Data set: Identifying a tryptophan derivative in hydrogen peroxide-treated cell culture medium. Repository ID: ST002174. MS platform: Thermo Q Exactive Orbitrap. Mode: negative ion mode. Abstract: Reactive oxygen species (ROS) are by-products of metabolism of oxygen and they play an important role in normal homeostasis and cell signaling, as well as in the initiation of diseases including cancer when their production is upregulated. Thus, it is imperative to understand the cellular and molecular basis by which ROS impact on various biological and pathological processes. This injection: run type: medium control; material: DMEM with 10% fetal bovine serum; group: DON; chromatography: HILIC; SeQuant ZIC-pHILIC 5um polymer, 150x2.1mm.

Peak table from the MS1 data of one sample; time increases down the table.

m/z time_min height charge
110.0236 11.21 3.5e4 -
304.0710 11.21 2.7e4 -
377.0862 11.21 2.4e4 -
146.5436 11.21 2.3e4 -
202.0158 11.24 2.1e5 -
125.8992 11.24 1.8e5 -
95.9750 11.24 1.8e5 -
293.0557 11.24 1.6e5 -
125.8981 11.24 1.3e5 -
324.0939 11.24 1.3e5 -
110.0367 11.24 7.9e4 -
331.0723 11.24 5.9e4 -
169.0114 11.24 5.6e4 -
209.0540 11.24 3.5e4 -
128.0210 11.24 3.4e4 -
488.1758 11.24 3.4e4 -
214.0482 11.24 2.7e4 -
357.1472 11.24 2.6e4 -
131.0897 11.24 2.4e4 -
83.0241 11.26 1.9e5 -
315.0944 11.26 1.3e5 -
123.9811 11.26 7.6e4 -
271.0736 11.26 6.7e4 -
341.1090 11.26 5.0e4 -
258.0514 11.26 4.4e4 -
466.1243 11.26 3.0e4 -
156.0083 11.28 1.1e5 -
316.0911 11.28 7.9e4 -
297.9725 11.28 6.1e4 -
125.0057 11.28 5.1e4 -
79.9563 11.28 4.4e4 -
146.0814 11.28 4.2e4 -
271.0041 11.28 4.2e4 -
125.0033 11.28 3.4e4 -
249.0220 11.28 3.1e4 -
153.9970 11.28 2.6e4 -
195.0292 11.30 1.0e5 -
293.0426 11.30 4.1e4 -
294.0397 11.30 3.2e4 -
320.0114 11.30 3.0e4 -
170.9960 11.30 2.9e4 -
305.1122 11.30 2.4e4 -
286.0603 11.33 1.8e5 -
147.0086 11.33 1.7e5 -
307.0735 11.33 1.2e5 -
316.0783 11.33 8.6e4 -
152.0924 11.33 8.6e4 -
315.0813 11.33 7.5e4 -
137.1035 11.33 6.0e4 -
317.0751 11.33 3.9e4 -
321.0950 11.33 3.6e4 -
193.0347 11.33 2.9e4 -
304.1152 11.33 2.7e4 -
96.9509 11.36 8.5e4 -
150.0582 11.36 6.9e4 -
106.0683 11.36 6.7e4 -
133.0510 11.39 1.6e5 -
91.0290 11.39 1.4e5 -
92.0243 11.39 1.2e5 -
136.0506 11.39 1.0e5 -
121.0509 11.39 9.5e4 -
82.0400 11.39 7.1e4 -
159.0667 11.39 6.6e4 -
107.0239 11.39 6.5e4 -
124.0506 11.39 6.5e4 -
90.0087 11.39 6.2e4 -
177.0774 11.39 5.5e4 -
68.0130 11.39 5.4e4 -
202.0027 11.39 5.3e4 -
202.9998 11.39 5.1e4 -
95.0240 11.39 4.0e4 -
294.0514 11.39 3.5e4 -
145.0581 11.39 3.4e4 -
294.0962 11.39 3.4e4 -
160.0506 11.39 3.2e4 -
165.0772 11.39 2.6e4 -
106.0598 11.39 2.5e4 -
293.0992 11.39 2.4e4 -
135.0553 11.39 2.4e4 -
353.5450 11.39 2.4e4 -
113.0345 11.39 2.3e4 -
204.0884 11.39 2.2e4 -
169.0240 11.41 2.4e5 -
335.1260 11.41 2.0e5 -
96.9860 11.41 1.3e5 -
154.0628 11.41 8.0e4 -
145.9485 11.41 7.2e4 -
186.0251 11.41 6.0e4 -
187.0220 11.41 5.7e4 1
146.9451 11.41 5.5e4 -
122.0845 11.41 4.9e4 -
82.0287 11.41 4.7e4 -
146.1412 11.41 4.4e4 -
477.1629 11.41 4.3e4 -
245.0561 11.41 4.1e4 -
189.0775 11.41 3.9e4 -
182.0087 11.41 3.1e4 -
334.1289 11.41 3.0e4 -
96.9166 11.41 3.0e4 -
271.0185 11.41 2.9e4 -
